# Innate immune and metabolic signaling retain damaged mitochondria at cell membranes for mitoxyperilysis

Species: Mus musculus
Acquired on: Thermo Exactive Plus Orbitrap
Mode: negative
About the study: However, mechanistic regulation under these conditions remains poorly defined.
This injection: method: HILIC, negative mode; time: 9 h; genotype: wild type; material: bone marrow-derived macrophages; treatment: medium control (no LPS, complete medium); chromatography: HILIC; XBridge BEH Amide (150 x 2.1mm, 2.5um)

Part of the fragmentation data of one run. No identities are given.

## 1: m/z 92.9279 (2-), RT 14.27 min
dominant (over 20%) at m/z 92.9280.
minor (up to 5%) at m/z 91.6327 93.0346.

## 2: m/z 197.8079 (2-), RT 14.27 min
dominant (over 20%) at m/z 160.8423 162.8394 197.8083.
minor (up to 5%) at m/z 72.9428.

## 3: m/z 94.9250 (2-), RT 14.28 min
dominant (over 20%) at m/z 94.9251.
minor (up to 5%) at m/z 79.9571 91.6323.

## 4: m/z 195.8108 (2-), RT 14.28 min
dominant (over 20%) at m/z 160.8423 195.8112.
intermediate (5 to 20%) at m/z 70.9457 72.9428.

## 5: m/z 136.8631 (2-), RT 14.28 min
dominant (over 20%) at m/z 136.8629.
minor (up to 5%) at m/z 93.0345.

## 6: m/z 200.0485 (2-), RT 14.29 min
dominant (over 20%) at m/z 162.8393 164.8363.

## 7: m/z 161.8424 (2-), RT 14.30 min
dominant (over 20%) at m/z 161.8424.
minor (up to 5%) at m/z 162.8388.

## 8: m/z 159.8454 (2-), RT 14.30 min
dominant (over 20%) at m/z 159.8454.
intermediate (5 to 20%) at m/z 160.8423.

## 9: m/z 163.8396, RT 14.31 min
dominant (over 20%) at m/z 72.0088 147.0454 163.8398.
minor (up to 5%) at m/z 91.0552 103.0554.

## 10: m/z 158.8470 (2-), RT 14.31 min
dominant (over 20%) at m/z 158.8469.
minor (up to 5%) at m/z 159.8454.

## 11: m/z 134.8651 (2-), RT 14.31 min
dominant (over 20%) at m/z 134.8655.

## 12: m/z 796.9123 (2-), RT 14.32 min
dominant (over 20%) at m/z 113.0243 138.0560 154.0511 536.5068.
intermediate (5 to 20%) at m/z 112.0402 119.0348 126.0560 143.0353 150.0560 161.0454 166.0510 170.0463 255.2334 270.2404 272.0780 332.0996 430.4243 453.6606 659.8416 891.2937 1088.6427 1419.6923.

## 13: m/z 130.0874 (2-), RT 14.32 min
dominant (over 20%) at m/z 130.0875.
minor (up to 5%) at m/z 84.0817 88.0403.

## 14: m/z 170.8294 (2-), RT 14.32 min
dominant (over 20%) at m/z 170.8295.
minor (up to 5%) at m/z 127.0762.

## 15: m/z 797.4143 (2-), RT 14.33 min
dominant (over 20%) at m/z 113.0242 154.0512.
intermediate (5 to 20%) at m/z 119.0349 126.0558 136.0404 138.0559 143.0349 166.0509 170.0459 179.0562 202.0725 272.0780 280.2651 285.8990 364.1269 536.5053 537.5079 605.7076 607.1764 719.7971 1193.1458 1472.4823.

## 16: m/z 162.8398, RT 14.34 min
dominant (over 20%) at m/z 162.8391.

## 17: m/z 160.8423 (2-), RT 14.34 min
dominant (over 20%) at m/z 160.8423.

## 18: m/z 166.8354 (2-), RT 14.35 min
dominant (over 20%) at m/z 166.8356.

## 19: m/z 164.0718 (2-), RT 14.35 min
dominant (over 20%) at m/z 72.0087 147.0453 164.0720.
intermediate (5 to 20%) at m/z 91.0552 103.0554.

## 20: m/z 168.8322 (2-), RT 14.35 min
dominant (over 20%) at m/z 168.8326.

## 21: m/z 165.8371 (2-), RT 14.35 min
dominant (over 20%) at m/z 165.8372.
minor (up to 5%) at m/z 79.9571 106.9810.

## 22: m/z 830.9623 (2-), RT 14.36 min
dominant (over 20%) at m/z 154.0511 290.0885.
intermediate (5 to 20%) at m/z 126.0560 138.0561 142.0512 168.0666 646.6171 1626.9401.
minor (up to 5%) at m/z 119.0350 143.0348 170.0460 179.0562 180.0668 291.0914 312.6538.

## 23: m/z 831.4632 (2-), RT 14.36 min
dominant (over 20%) at m/z 154.0511 290.0884.
intermediate (5 to 20%) at m/z 126.0562 138.0562 142.0511 143.0349 168.0666 170.0461 291.0919 646.6165 647.6195 1626.9371 1627.9506.
minor (up to 5%) at m/z 119.0348 150.0559 161.0455 179.0564 390.3741.

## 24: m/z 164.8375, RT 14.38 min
dominant (over 20%) at m/z 164.8364.
minor (up to 5%) at m/z 148.0483.

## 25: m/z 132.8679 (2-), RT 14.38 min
dominant (over 20%) at m/z 132.8680.

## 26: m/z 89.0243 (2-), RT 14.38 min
dominant (over 20%) at m/z 89.0243.
minor (up to 5%) at m/z 71.0135 87.0086.

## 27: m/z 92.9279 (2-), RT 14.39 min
dominant (over 20%) at m/z 92.9280.
minor (up to 5%) at m/z 93.0345.

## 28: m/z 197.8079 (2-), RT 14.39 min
dominant (over 20%) at m/z 160.8423 162.8394 197.8082.
minor (up to 5%) at m/z 72.9428.

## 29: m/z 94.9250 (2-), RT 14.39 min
dominant (over 20%) at m/z 94.9251.
minor (up to 5%) at m/z 79.9571.

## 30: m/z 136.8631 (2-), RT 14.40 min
dominant (over 20%) at m/z 136.8629.
minor (up to 5%) at m/z 93.0346.
